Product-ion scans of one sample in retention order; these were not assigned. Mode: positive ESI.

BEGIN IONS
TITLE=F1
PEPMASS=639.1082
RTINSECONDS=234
622.094 67
621.792 31
621.338 22
621.086 100
620.498 29
620.088 52
619.059 23
603.072 63
593.074 20
541.583 26
525.996 24
514.909 28
512.897 36
486.933 54
477.804 48
474.995 28
451.241 32
429.850 49
410.127 26
408.762 95
407.829 24
382.742 23
371.886 26
371.091 20
353.131 26
349.740 42
332.709 25
331.938 20
330.943 63
327.772 21
320.898 29
249.834 32
249.012 35
217.985 23
216.967 21
199.959 26
END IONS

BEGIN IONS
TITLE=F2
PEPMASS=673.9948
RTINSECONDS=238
657.060 26
656.069 100
655.158 99
654.102 8
639.010 14
638.111 15
637.115 20
568.962 2
553.961 6
552.937 5
535.977 3
505.098 2
504.083 3
503.045 2
502.083 3
417.949 2
END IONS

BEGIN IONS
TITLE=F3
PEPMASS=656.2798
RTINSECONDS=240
641.710 4
641.209 5
640.165 8
639.127 72
638.206 100
637.179 28
636.036 7
635.597 5
621.201 16
620.069 10
571.781 5
571.035 7
553.985 9
553.100 7
535.966 4
519.145 5
515.047 9
504.015 13
503.048 28
502.075 6
497.068 7
492.050 8
489.101 4
486.052 7
484.991 4
476.134 4
475.127 6
466.104 4
461.062 18
458.028 5
405.803 4
396.945 5
392.011 4
359.210 4
352.922 4
351.973 6
END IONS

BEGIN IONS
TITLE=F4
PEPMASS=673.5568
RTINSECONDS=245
656.232 15
655.991 8
655.091 66
653.999 100
653.100 18
641.101 4
638.093 10
637.135 14
636.170 3
635.711 4
611.014 3
604.991 3
597.817 3
596.042 4
581.082 5
550.804 4
547.871 3
522.102 5
521.840 6
521.028 5
503.962 6
502.928 4
502.335 5
493.969 4
492.022 4
486.011 3
476.275 3
474.815 4
440.995 7
368.838 4
353.933 3
352.991 4
352.691 7
333.053 4
325.960 4
286.084 3
END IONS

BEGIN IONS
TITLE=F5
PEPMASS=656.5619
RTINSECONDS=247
639.147 100
638.303 4
637.124 4
621.130 26
504.034 13
485.990 32
458.033 2
361.963 2
END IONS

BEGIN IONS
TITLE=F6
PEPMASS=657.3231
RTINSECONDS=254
640.138 34
639.148 100
638.141 3
637.107 4
636.818 2
622.127 7
621.137 16
504.027 4
502.022 2
487.000 5
486.005 9
362.917 2
330.923 2
315.025 3
END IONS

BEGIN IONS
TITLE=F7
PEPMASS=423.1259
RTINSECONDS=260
405.937 25
404.905 100
403.999 2
398.964 3
393.931 4
392.844 5
380.872 10
377.959 3
374.819 6
355.864 2
336.865 2
335.928 5
333.928 4
291.146 3
279.084 3
205.928 2
188.991 6
187.897 4
186.897 5
END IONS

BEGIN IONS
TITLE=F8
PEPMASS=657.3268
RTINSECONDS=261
640.122 46
639.150 100
638.075 41
637.174 60
623.963 7
622.142 11
621.047 17
620.075 19
619.077 47
597.977 9
570.062 12
554.905 8
552.991 10
550.981 9
548.994 9
544.181 12
539.041 18
533.080 8
509.076 7
508.077 10
503.027 7
502.066 12
487.018 13
478.979 11
476.965 7
466.084 8
458.931 9
397.823 9
377.020 11
362.924 15
342.946 7
335.948 12
334.007 7
314.926 11
311.895 7
273.019 23
END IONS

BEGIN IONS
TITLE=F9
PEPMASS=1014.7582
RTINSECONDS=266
803.246 2
802.853 4
802.394 2
802.110 7
801.852 20
801.401 15
800.783 6
799.557 3
723.745 4
719.768 2
718.107 3
717.636 4
715.876 2
715.266 5
695.053 100
694.071 35
693.124 17
692.082 3
677.083 12
674.968 2
659.043 28
631.114 3
627.020 3
613.029 4
599.986 3
598.972 4
582.969 22
582.035 5
581.000 42
580.004 5
564.006 8
562.985 41
560.987 4
536.037 2
534.997 5
466.947 4
END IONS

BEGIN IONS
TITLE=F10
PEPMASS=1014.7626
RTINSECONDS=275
996.047 42
995.121 46
994.267 61
977.037 38
968.087 43
939.086 37
911.835 31
852.035 46
807.135 27
786.775 34
770.284 29
760.044 59
722.209 26
698.085 31
695.161 52
694.978 100
694.154 41
693.156 34
676.145 54
662.951 30
647.980 39
632.175 26
629.020 26
617.245 43
601.008 38
600.038 38
599.074 52
598.926 84
595.984 33
582.943 60
580.922 58
572.938 28
562.979 43
561.001 30
549.031 26
534.115 26
END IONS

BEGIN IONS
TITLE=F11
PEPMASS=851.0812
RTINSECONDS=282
833.316 12
832.952 5
832.276 6
832.039 14
831.414 4
831.096 16
829.366 4
814.202 6
811.179 5
804.191 4
803.071 6
802.210 9
800.999 6
786.980 7
752.052 4
676.017 10
650.189 4
639.077 12
625.492 5
625.093 4
605.073 4
589.790 5
558.958 4
558.210 4
556.986 4
553.117 4
548.918 19
547.956 26
546.953 100
530.969 9
529.019 7
514.996 6
452.885 6
436.884 98
402.931 4
315.928 4
END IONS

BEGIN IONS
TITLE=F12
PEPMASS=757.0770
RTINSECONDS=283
748.242 11
740.120 19
739.182 42
738.825 10
738.227 13
738.078 53
737.228 24
721.062 13
710.053 11
708.967 10
692.081 13
689.936 14
681.972 11
678.955 9
673.070 12
657.941 9
656.991 11
643.009 7
641.003 10
622.960 9
587.898 8
548.005 8
542.890 21
533.912 20
517.849 14
516.772 10
464.891 8
463.986 10
452.887 12
448.989 8
443.913 8
436.873 82
430.820 11
416.850 11
388.864 19
342.880 100
END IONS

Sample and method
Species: Fungi
Acquired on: amaZon X
Preparation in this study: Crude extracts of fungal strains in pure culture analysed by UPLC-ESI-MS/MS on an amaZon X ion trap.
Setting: root endosphere isolate
Method: UPLC-ESI-MS/MS, amaZon X
Material: crude extract of pure fungal culture
Study: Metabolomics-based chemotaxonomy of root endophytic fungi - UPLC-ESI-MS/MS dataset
